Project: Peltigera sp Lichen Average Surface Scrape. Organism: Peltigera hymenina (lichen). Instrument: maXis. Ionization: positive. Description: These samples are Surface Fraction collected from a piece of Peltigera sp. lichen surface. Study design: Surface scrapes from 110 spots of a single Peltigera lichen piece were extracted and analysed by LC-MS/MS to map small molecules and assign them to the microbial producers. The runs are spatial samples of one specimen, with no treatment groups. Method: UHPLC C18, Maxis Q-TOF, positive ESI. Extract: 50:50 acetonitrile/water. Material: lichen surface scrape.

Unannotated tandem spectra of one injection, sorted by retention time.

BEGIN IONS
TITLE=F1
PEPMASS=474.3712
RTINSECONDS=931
127.0407 89
144.1055 99
149.1299 84
163.0060 102
215.1288 82
225.1361 89
227.0304 95
227.0904 99
236.1467 677
237.1542 270
239.2340 91
319.3099 97
326.1104 106
334.1166 89
337.1395 95
354.2236 95
370.3230 97
385.3020 91
410.3849 125
429.3027 89
434.3362 91
474.3758 999
END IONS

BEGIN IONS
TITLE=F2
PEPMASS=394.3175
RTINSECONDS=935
254.2516 709
259.9257 691
267.2283 691
268.1792 799
308.1907 727
315.1196 691
329.2483 727
337.1209 654
344.9129 999
348.8646 636
372.1443 945
374.1089 636
391.2906 654
392.2991 981
392.3289 709
END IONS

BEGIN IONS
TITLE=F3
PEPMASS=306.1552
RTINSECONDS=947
54.0522 274
64.0220 250
117.0188 327
124.8381 256
126.9687 250
149.0252 999
161.0372 244
178.9844 333
179.2108 220
196.0833 297
211.0289 262
240.0068 208
245.0997 297
247.8808 232
270.2198 208
285.1939 268
285.8598 268
287.3087 214
289.1740 321
300.9308 345
END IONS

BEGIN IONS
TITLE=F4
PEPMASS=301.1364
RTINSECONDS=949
69.0309 17
86.1180 18
97.1090 17
133.0825 17
139.8174 16
160.1418 17
177.0908 17
203.1725 17
212.8806 21
214.2680 18
230.9544 18
236.7556 19
239.2181 17
242.2476 18
260.1885 19
265.9378 20
275.8105 17
283.1339 17
283.1693 17
289.0758 19
296.9664 17
301.1397 999
END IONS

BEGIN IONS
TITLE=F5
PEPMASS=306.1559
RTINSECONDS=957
53.0661 265
113.0165 145
118.1320 127
123.1094 179
149.0222 744
151.0215 155
170.8169 158
179.1707 138
195.9243 121
218.8781 213
218.8987 138
233.9067 138
247.0822 134
270.0822 183
273.1591 183
280.7274 158
286.9124 148
287.1398 138
304.1432 138
306.1588 999
END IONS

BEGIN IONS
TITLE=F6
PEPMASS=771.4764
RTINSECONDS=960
221.1068 46
226.1727 47
249.0380 49
274.1532 56
284.1390 49
329.2472 49
362.9245 71
407.1118 60
433.3064 56
466.8871 49
495.8225 58
511.4804 54
513.3387 57
639.4886 55
656.6802 54
686.3454 91
711.0397 47
730.9899 51
743.2184 54
753.6128 60
767.5211 49
771.4854 999
END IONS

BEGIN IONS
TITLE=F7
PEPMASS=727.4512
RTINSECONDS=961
177.1620 74
220.9263 63
276.2605 72
301.1353 183
317.1286 78
320.8576 118
375.3368 87
405.8318 91
448.2735 69
508.1794 69
509.8049 76
518.7372 78
537.3651 76
569.9761 76
639.4936 80
643.6477 76
663.0405 82
685.4213 69
686.4261 141
723.4488 65
725.3826 83
727.4557 999
END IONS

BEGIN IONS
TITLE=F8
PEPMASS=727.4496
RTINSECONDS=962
156.0676 43
226.9451 48
251.9397 48
283.2243 43
298.8593 51
301.1398 162
330.8279 41
371.9058 44
427.8432 43
433.2409 43
447.3398 62
455.3142 45
497.7887 45
507.1310 43
559.0911 54
610.5123 49
674.7731 52
685.4312 86
686.4463 66
704.5121 49
724.5319 47
727.4576 999
END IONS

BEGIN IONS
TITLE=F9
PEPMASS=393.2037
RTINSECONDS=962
144.0881 82
169.1046 71
178.1652 67
181.1049 83
183.9336 74
196.1252 95
197.1383 63
211.1446 66
221.1131 75
225.1655 64
235.9692 74
237.1589 69
245.2213 79
274.1010 93
311.2398 63
317.2072 66
330.9547 79
350.8558 66
377.3357 120
378.3048 69
383.1866 64
393.2083 999
END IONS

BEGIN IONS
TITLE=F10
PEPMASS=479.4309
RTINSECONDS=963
125.1122 199
135.0835 175
169.1414 167
194.1186 195
220.1325 203
225.1352 251
226.1440 402
269.0182 195
315.2052 183
321.3208 187
341.7974 187
355.1089 219
409.7368 211
422.3628 219
423.3733 207
441.3050 171
461.4253 999
461.5180 171
462.4344 326
463.4381 247
476.3385 179
477.4200 203
END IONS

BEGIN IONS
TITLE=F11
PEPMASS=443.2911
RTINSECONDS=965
141.1556 536
163.1462 505
173.0780 999
175.1397 515
179.9584 526
234.1028 526
257.1550 841
264.2280 515
278.9875 494
315.2230 526
325.3029 684
355.9835 641
375.3340 536
377.3064 568
381.1765 589
387.3232 505
425.3826 505
429.0934 536
437.3955 578
440.3727 526
441.2942 610
441.7716 915
END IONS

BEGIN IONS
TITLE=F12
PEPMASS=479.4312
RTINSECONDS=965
211.9851 111
225.1398 100
226.1411 145
227.0490 87
277.1521 108
301.0357 89
309.1602 89
310.3022 96
321.3295 140
339.1972 111
341.3058 164
341.8233 87
404.3521 96
421.3648 234
422.3585 87
423.3606 89
432.8162 89
459.4198 104
461.4299 924
462.4339 321
464.3160 145
479.4379 999
END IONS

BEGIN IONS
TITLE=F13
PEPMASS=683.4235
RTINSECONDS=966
102.0566 792
147.1002 792
164.0166 895
185.0833 792
213.1079 740
233.0744 964
254.1093 740
340.0919 861
362.2443 792
372.1950 740
392.6667 758
392.8126 792
436.9748 895
451.8824 809
567.1459 861
587.1224 758
597.3294 999
625.4766 775
661.5688 827
667.5720 844
677.8863 758
680.9161 809
END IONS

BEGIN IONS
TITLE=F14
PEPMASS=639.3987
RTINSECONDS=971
87.8891 658
87.9582 620
227.1441 544
232.0933 847
251.7188 670
255.0200 582
287.1504 582
375.2028 721
403.1588 557
435.0161 557
467.0905 544
494.7296 620
495.4427 582
510.0578 645
513.6964 569
514.3010 670
553.3279 544
562.7966 557
566.7130 569
587.2317 582
619.4028 582
637.4862 999
END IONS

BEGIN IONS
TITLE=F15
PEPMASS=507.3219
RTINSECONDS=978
118.1111 21
127.0363 21
145.0985 20
155.0676 32
171.0622 27
243.1146 27
245.0942 21
255.1223 19
288.1604 22
310.0704 20
324.9579 22
326.8659 20
327.1790 21
337.1471 23
341.0909 21
381.1889 28
421.2161 36
424.0858 20
454.2208 21
469.3287 28
472.4062 22
507.3295 999
END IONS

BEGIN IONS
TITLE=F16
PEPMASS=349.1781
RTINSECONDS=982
121.0579 51
138.0533 47
164.1183 44
165.1167 47
180.0906 49
191.9087 41
194.1137 100
194.1486 46
210.1076 46
229.0470 42
245.0658 37
277.1844 50
307.2549 38
314.9394 38
329.9312 40
334.1455 39
349.1830 999
END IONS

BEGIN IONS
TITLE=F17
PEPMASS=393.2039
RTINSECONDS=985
95.0836 57
139.1495 66
145.1290 66
155.0866 62
174.0839 75
181.0965 77
215.1717 67
251.9077 74
347.1591 84
350.0280 69
362.2461 92
365.2563 59
387.2367 62
391.2145 151
391.3168 67
393.2087 999
END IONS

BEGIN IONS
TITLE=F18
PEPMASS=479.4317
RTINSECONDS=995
113.0782 49
125.1076 90
137.0544 50
149.0400 49
165.9107 51
219.0732 54
225.0316 64
225.1382 120
271.9770 49
316.1029 48
321.3234 68
322.3295 66
358.1077 64
421.3618 143
422.3622 55
423.3723 49
461.4261 352
461.7126 52
462.4286 144
463.4464 64
477.4137 73
479.4372 999
END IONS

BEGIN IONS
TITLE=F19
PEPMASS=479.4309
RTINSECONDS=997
125.1106 62
153.0665 66
159.1243 71
173.0788 73
194.8123 71
198.0818 63
212.1385 63
225.1422 118
252.7531 63
270.2338 63
285.0066 68
305.8337 64
321.3385 64
326.0891 66
388.9286 73
405.3688 66
421.3576 138
422.3750 71
424.3763 94
461.4263 593
462.4301 280
479.4364 999
END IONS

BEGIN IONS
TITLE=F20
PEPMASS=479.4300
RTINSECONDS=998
125.1043 100
179.9262 102
207.0413 118
225.1436 416
226.1469 112
227.1387 142
299.0943 118
321.3264 128
322.3263 116
340.3085 114
358.7788 116
370.1205 100
397.2352 107
403.8835 93
421.3580 177
423.3647 104
438.3405 135
461.4283 999
462.4321 458
463.4302 112
477.3696 95
477.4317 107
END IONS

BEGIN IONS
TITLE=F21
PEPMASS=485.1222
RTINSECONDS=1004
125.1053 65
186.0997 57
225.0404 65
282.9870 57
285.2852 71
295.2783 64
340.3409 68
363.2671 62
425.4471 60
442.2948 76
442.3325 73
463.8103 76
464.4106 62
467.4179 74
477.1935 60
482.2591 85
482.4382 88
482.7618 78
483.1323 999
483.2693 62
483.3085 147
483.4399 60
END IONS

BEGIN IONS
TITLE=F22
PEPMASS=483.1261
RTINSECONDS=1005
99.0566 154
115.0421 208
212.8284 165
219.1642 154
242.8397 172
258.2946 158
283.0067 215
321.3291 161
358.0543 158
385.2271 290
413.0699 226
421.3716 172
423.3227 183
462.4299 533
463.4254 168
464.4161 165
480.4368 999
481.1566 355
481.2447 351
481.2688 401
481.3744 161
481.4379 297
END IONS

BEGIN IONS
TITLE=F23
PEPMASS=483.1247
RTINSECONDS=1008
99.0785 145
225.1180 186
225.1478 139
257.1797 161
281.9666 149
316.2441 180
357.3499 152
372.2480 136
405.3721 142
422.3656 357
425.3889 136
461.4302 246
462.2854 139
462.4225 582
463.4354 278
479.4349 155
480.4419 999
481.1631 136
481.2556 294
481.2702 433
481.3362 269
481.4439 512
END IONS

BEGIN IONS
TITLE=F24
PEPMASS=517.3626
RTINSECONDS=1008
133.8299 111
140.0695 77
173.0723 79
183.1142 83
184.0824 73
213.1539 87
226.9559 67
296.9565 111
365.1662 71
380.9073 81
444.3974 67
475.3275 75
507.6651 107
515.3536 139
517.3682 999
END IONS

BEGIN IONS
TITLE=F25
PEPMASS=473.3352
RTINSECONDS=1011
134.0996 604
201.1270 703
205.1609 493
249.1773 592
261.1467 580
286.8710 814
303.2840 542
309.2129 641
312.8311 542
315.2754 542
328.6819 604
335.9821 493
357.8742 555
369.1376 481
375.3041 580
402.9677 518
427.3668 506
429.3009 493
431.0862 518
450.0603 518
471.2646 999
471.3534 493
END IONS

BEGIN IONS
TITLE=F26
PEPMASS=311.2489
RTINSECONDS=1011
111.0807 68
111.1122 63
111.9361 67
112.1152 67
157.8658 86
165.0533 91
184.9775 65
191.0056 67
199.1251 81
227.0095 61
261.2111 112
265.7957 74
268.0035 90
277.8445 88
288.3055 75
291.8887 70
300.1931 70
309.0092 81
309.1290 318
309.2028 999
309.2742 47
311.2509 363
END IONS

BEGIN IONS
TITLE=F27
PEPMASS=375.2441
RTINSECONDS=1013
93.0397 81
151.0292 114
157.0989 60
177.9025 63
198.1375 81
239.1846 60
251.1856 73
252.9616 84
254.1913 62
266.9974 74
283.0606 71
287.0764 63
289.1474 60
293.2264 76
304.2480 90
309.2031 270
310.2101 66
335.2780 62
341.7708 63
357.0695 125
360.2953 96
375.2479 999
END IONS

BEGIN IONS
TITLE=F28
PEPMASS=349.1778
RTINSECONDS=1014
137.9925 38
157.0688 40
165.0476 42
221.1458 35
293.1750 42
304.2721 50
307.2617 42
309.2024 125
310.2110 48
334.2108 40
335.2523 35
347.1415 53
347.1872 38
347.2417 41
349.1816 999
END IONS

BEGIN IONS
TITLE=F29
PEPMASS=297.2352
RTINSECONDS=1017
107.0791 56
131.9713 80
151.0334 52
153.0440 56
165.0547 110
178.8328 50
182.9606 59
189.1942 51
197.1497 54
198.9860 71
208.9784 50
211.0205 66
227.1772 55
230.9819 50
233.9102 50
234.9677 61
239.1999 50
240.9577 50
241.9798 62
250.0040 57
267.2347 57
297.2386 999
END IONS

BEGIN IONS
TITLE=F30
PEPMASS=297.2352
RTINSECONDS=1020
149.8257 88
160.9616 91
165.0521 70
180.1047 68
192.8860 84
200.9800 73
213.1626 71
238.0039 64
243.0260 106
257.2498 73
259.1175 91
265.0138 75
280.0114 79
281.2375 55
282.0200 68
294.3076 66
297.2395 999
END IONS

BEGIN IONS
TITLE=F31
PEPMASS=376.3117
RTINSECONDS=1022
117.0643 95
142.0743 91
144.9810 86
145.1032 80
159.1178 53
162.0494 86
167.1384 106
177.1548 122
239.1793 113
279.8686 93
285.8875 77
309.0336 97
309.1596 82
309.1966 73
309.2471 77
328.9597 102
335.7960 88
348.3335 80
350.8119 86
376.3156 999
END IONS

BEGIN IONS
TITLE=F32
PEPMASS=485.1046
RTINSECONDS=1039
123.0458 649
129.9897 532
157.0591 713
177.1601 571
178.9981 480
203.1815 545
230.9791 726
279.8819 506
304.2066 623
351.1884 532
395.2893 674
418.3909 558
425.3590 519
441.3052 726
447.4250 726
481.3681 493
482.2964 999
482.8106 623
483.1208 661
483.3086 584
483.3215 545
483.3782 506
END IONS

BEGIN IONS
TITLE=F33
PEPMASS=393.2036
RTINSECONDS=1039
108.0929 999
147.1193 859
149.0229 754
149.1445 981
218.8935 771
262.1769 718
281.2654 788
293.2027 613
315.2188 701
322.7906 718
323.1304 771
323.1984 929
329.2341 631
329.6929 788
346.7898 806
350.1797 596
391.1767 666
391.2751 824
END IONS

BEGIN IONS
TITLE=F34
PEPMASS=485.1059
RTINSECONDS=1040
109.1112 71
126.1024 72
134.9651 102
135.1224 80
146.0949 72
162.1278 67
171.1166 77
187.1519 66
227.1532 80
287.0089 72
290.3161 69
301.0762 69
349.1803 75
357.3620 71
378.2742 67
441.3072 67
453.1728 84
482.2635 72
482.2971 69
483.1367 118
483.2989 79
485.1112 999
END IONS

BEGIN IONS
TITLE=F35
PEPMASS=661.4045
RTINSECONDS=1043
158.9652 45
173.0803 51
174.0842 65
201.1040 45
279.7248 45
377.1971 47
378.1306 48
379.1065 54
436.2617 53
439.2101 104
456.8373 71
495.2729 122
548.3092 49
551.3347 76
589.3508 143
590.3636 60
607.3751 80
619.9861 51
657.3498 91
658.8663 45
658.9154 58
661.4123 999
END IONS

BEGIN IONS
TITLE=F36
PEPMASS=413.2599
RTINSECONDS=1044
91.0575 54
123.1185 47
142.0763 49
163.9574 50
202.1609 49
215.1721 56
223.1659 43
245.2212 53
301.1368 64
302.1404 69
314.0918 52
314.3070 49
317.2852 46
347.2265 47
349.1806 61
357.1620 46
371.1591 94
372.1591 70
411.2331 49
411.3457 84
411.3592 141
413.2624 999
END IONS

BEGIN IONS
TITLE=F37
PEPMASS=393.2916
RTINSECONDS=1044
88.9990 164
121.0249 131
147.1166 131
148.9667 154
149.0228 438
150.0258 136
167.0349 246
231.1299 113
231.8203 115
245.2275 136
258.8706 133
270.0105 105
291.1879 120
296.8155 123
307.1603 133
309.1588 113
315.3135 120
329.1286 115
335.0042 115
350.3415 113
383.0151 105
393.2931 999
END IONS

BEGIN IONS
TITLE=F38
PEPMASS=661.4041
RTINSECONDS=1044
91.0556 110
150.0522 166
222.1098 95
226.9580 108
227.1259 105
251.1257 116
329.3236 97
353.1972 97
435.2387 168
440.2036 93
456.8574 99
476.2675 293
495.2613 276
548.3209 114
549.3730 97
589.3536 366
590.3609 239
591.3622 112
634.9478 103
642.3568 127
658.4728 138
661.4116 999
END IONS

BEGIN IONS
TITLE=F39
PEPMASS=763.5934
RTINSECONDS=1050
184.0709 23
203.0739 22
217.1129 22
236.1497 35
236.1718 29
261.1758 23
303.0381 23
370.1587 22
374.2966 21
375.3102 29
393.2963 999
394.2999 262
395.3037 77
395.3570 21
498.3757 52
499.3907 31
737.8491 20
760.6036 84
761.6124 33
END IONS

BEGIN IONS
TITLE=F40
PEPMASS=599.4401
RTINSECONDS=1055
138.0417 66
191.0660 53
211.1306 52
226.9538 105
272.2757 60
283.1344 69
311.2663 53
329.2385 61
330.2460 61
356.8769 53
370.7291 60
371.2888 64
393.2980 154
427.3131 61
480.3467 56
489.3792 61
561.8486 72
578.4056 53
595.2613 49
596.3738 56
597.6870 88
599.4489 999
END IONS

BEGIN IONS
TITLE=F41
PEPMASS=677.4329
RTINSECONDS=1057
125.8903 630
136.0588 657
174.1240 684
202.9404 588
209.0679 712
217.1047 725
309.1736 657
335.0451 616
372.2637 643
394.2968 766
435.6688 821
472.9138 766
475.4432 657
504.3882 657
505.7212 602
536.4741 999
558.8806 671
614.8984 602
631.3578 671
663.4501 780
671.4440 739
675.4626 848
END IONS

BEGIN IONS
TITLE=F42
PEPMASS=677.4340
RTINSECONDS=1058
149.1350 190
175.1343 255
184.0720 190
266.2441 186
279.2967 186
289.0940 199
307.2279 212
311.2507 432
393.2962 999
495.2672 212
496.2865 186
502.3752 190
553.3947 242
590.0200 190
609.3990 212
612.3604 190
631.3445 195
644.8994 212
665.6608 203
674.4606 359
675.4407 247
675.6758 311
END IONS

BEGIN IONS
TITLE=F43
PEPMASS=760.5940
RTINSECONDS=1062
184.0958 32
184.8879 31
235.0897 32
261.2106 30
265.9607 48
281.1791 57
379.3898 29
383.7949 32
393.2180 51
393.2960 999
394.2961 205
407.3499 30
411.1670 31
442.1731 30
445.9226 32
498.3767 52
499.3579 43
499.3909 42
500.3955 55
599.4792 30
603.4663 39
756.5965 31
END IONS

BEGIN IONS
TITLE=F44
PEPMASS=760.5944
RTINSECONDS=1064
90.0689 76
95.0781 77
147.1168 101
189.1231 76
196.0614 72
216.9249 74
236.1468 143
241.2237 89
305.2036 89
319.1924 81
347.2346 86
393.2972 999
394.3015 483
406.9125 96
456.3904 83
478.3508 74
498.3766 131
499.3805 179
672.5012 184
756.5853 103
758.5627 141
760.6027 249
END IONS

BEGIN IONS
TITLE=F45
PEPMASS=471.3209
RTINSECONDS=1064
129.9916 324
145.0744 316
153.1648 288
181.1615 316
185.1317 403
212.1904 381
226.8625 381
237.1115 302
244.2689 316
251.0028 316
265.9559 582
267.1016 345
270.0895 316
303.1174 309
311.8565 345
317.2893 316
427.2472 295
433.1299 309
433.3462 503
455.2729 331
469.3224 999
469.3694 496
END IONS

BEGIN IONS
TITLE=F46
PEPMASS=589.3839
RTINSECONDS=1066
135.0022 90
137.1265 90
146.1094 92
153.0982 121
195.0009 88
211.1478 86
225.2165 105
229.1374 98
301.1453 107
302.9960 86
317.2005 84
355.1342 84
392.8433 92
441.4161 109
476.6848 90
555.8539 94
572.8993 105
578.1804 86
586.1570 109
586.5088 96
587.4139 155
589.3895 999
END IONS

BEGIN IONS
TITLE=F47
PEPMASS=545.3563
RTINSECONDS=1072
133.0824 97
208.0068 75
214.2213 85
227.1889 85
231.1389 86
273.1066 73
298.8970 69
364.2572 86
364.7170 76
378.9785 68
385.2190 86
404.3222 75
425.3641 73
431.2669 97
478.2018 69
501.2939 73
507.3722 117
518.3799 83
543.1782 80
543.3769 97
543.4956 91
545.3638 999
END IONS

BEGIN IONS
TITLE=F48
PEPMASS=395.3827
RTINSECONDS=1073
133.1032 89
183.1140 55
191.0988 55
215.0818 61
216.8396 75
227.2101 76
229.1915 65
245.1715 69
255.1503 55
255.2361 65
297.3680 58
304.8660 69
322.1074 67
326.1997 57
326.6780 67
329.2410 76
354.1219 82
376.3023 61
377.2952 60
379.3005 79
393.2096 999
393.2925 207
END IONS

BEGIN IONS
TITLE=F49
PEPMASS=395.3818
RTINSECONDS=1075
73.8740 65
109.1152 63
135.1211 63
137.1356 81
145.0430 72
147.1166 69
175.1125 67
187.1544 79
234.2546 59
243.9326 50
250.1768 58
269.2915 49
294.2527 52
329.2428 56
334.9241 49
343.2584 65
370.2303 77
379.2150 56
383.9896 56
393.2078 999
393.3006 136
395.3798 54
END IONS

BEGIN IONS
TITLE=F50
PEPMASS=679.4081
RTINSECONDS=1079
136.0659 22
137.0626 27
146.1143 35
187.0405 25
226.0359 24
259.1243 20
324.1917 25
371.1689 26
391.9093 24
401.2355 32
430.9243 23
472.3020 22
512.3357 23
535.4846 43
541.8705 26
552.3079 22
597.4487 22
644.9133 21
659.4758 21
676.5137 29
677.4222 72
679.4175 999
END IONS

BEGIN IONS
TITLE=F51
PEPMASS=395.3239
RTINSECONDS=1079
110.8731 72
125.1340 77
129.0701 75
143.0834 74
155.0253 69
167.2002 95
197.1285 77
212.1534 71
235.1236 71
243.9487 77
250.8642 80
251.1748 68
253.1947 96
271.2094 139
299.2764 77
307.2448 69
317.2859 72
375.0530 84
379.3322 77
392.9147 75
393.2109 999
393.2922 72
END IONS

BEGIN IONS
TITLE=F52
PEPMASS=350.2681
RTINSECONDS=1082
67.8863 241
126.9550 145
127.1457 171
190.2135 193
257.9265 178
278.7000 134
280.1507 215
288.9908 182
295.3014 137
303.9070 130
309.1339 152
309.2074 178
311.2337 130
315.3555 145
328.9260 156
334.6723 156
338.0745 156
344.7899 189
347.4301 145
347.8271 186
348.6723 167
350.2727 999
END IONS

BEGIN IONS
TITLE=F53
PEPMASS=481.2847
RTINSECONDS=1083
113.0801 33
133.0824 31
175.1441 36
276.9520 30
321.3349 38
355.2256 83
380.0875 30
421.3640 46
423.3723 39
424.3508 36
441.2821 52
441.3111 41
442.3651 37
461.4275 133
462.4198 36
462.4534 59
463.4251 36
470.9349 39
479.1555 39
479.3293 48
479.4380 497
481.2908 999
END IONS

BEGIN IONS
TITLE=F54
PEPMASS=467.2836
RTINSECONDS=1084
91.9084 336
170.0531 327
209.1479 311
223.1510 353
226.0204 336
226.9522 302
232.1264 353
236.0884 395
251.0401 353
265.9604 428
309.1798 579
318.9500 353
319.2025 344
350.7886 344
362.2012 395
389.2374 369
423.3642 311
429.2769 344
442.7755 327
447.3986 327
465.3385 344
467.2898 999
END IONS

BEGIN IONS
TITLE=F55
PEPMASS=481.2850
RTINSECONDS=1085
115.0526 53
155.0917 52
158.0128 55
217.0984 72
232.1263 56
286.7823 56
321.3275 91
356.7556 61
366.2578 55
370.0078 69
384.2349 64
406.4498 54
421.3592 86
422.3479 59
427.3282 53
461.4199 251
462.4339 105
478.3755 63
478.4234 58
479.1487 73
479.4361 664
481.2883 999
END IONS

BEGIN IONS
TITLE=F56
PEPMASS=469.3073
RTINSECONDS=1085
105.0598 120
153.1200 76
166.0948 63
179.1786 71
253.0242 65
262.9437 89
265.9639 62
301.1342 73
306.2259 75
333.1522 63
387.2723 70
425.9921 71
429.3632 75
434.0984 89
436.7856 68
463.2434 62
466.3037 67
466.5263 71
467.2316 60
467.2855 187
467.7925 200
469.3142 999
END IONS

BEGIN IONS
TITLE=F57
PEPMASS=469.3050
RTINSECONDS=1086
135.0802 50
145.0449 55
157.9725 44
199.1465 52
226.9573 78
265.9616 44
284.8067 48
310.8506 55
313.3083 50
369.0888 44
369.1844 52
401.1696 50
402.2586 50
407.3805 56
409.4721 55
426.3775 48
441.3640 59
466.4481 49
467.2804 140
467.3390 68
467.7943 56
469.3115 999
END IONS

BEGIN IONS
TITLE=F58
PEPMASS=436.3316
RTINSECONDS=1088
109.1002 34
113.0775 34
149.0196 31
169.1219 29
184.8894 30
187.1482 33
197.9738 34
232.0648 30
261.2253 31
271.1978 29
280.1831 29
299.9773 34
316.3096 37
321.3133 29
339.3340 32
357.3514 135
358.3615 39
400.4597 33
412.2593 43
419.5126 34
421.3368 33
436.3356 999
END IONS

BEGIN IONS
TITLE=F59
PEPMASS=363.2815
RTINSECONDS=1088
105.9119 73
158.9625 208
165.1516 78
220.9937 76
224.1114 63
226.9474 140
252.0489 83
294.3129 59
296.8005 69
304.2569 66
307.1032 86
316.1751 71
357.9847 63
361.1523 64
361.2516 41
363.2822 999
END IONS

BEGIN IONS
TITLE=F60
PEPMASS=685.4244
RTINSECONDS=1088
137.0907 82
157.8723 78
174.0808 88
177.1139 82
226.9460 195
250.1789 84
254.9933 102
324.3100 84
335.0647 80
353.2611 650
354.2694 100
355.1472 80
356.2921 122
357.1500 187
363.1056 84
369.1189 122
371.1522 92
409.1414 84
649.4255 80
683.4579 84
683.5828 104
685.4269 999
END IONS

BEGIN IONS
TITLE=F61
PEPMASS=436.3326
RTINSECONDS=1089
84.9819 22
109.1004 27
124.9001 23
175.1476 25
191.0212 27
195.1420 29
211.8330 22
232.9090 22
296.2013 24
352.7103 30
357.3520 43
358.3555 23
365.3437 22
377.1240 22
381.2905 23
389.1719 23
397.4114 22
397.7567 25
430.7123 22
433.3371 21
434.3549 22
436.3371 999
END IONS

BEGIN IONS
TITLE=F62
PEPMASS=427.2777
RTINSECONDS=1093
72.9005 48
86.8696 31
173.0774 63
175.1443 36
187.1464 33
191.0631 32
191.1814 42
197.8993 36
205.2091 32
272.2524 45
273.0083 33
290.2143 32
326.2142 32
343.1813 39
367.2190 34
384.2669 32
421.8785 34
424.3268 45
424.3554 32
425.1471 32
425.2853 999
425.3682 30
END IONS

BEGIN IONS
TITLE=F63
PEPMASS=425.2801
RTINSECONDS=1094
116.8666 469
118.8741 489
133.0947 479
135.1161 489
143.0705 999
144.8449 469
147.1198 677
208.1659 531
223.1850 604
229.1384 489
273.9081 469
283.2393 469
310.8427 448
313.2476 489
325.2101 697
326.2105 500
333.2670 489
405.0332 448
406.3642 479
422.2526 573
423.2843 500
423.7622 604
END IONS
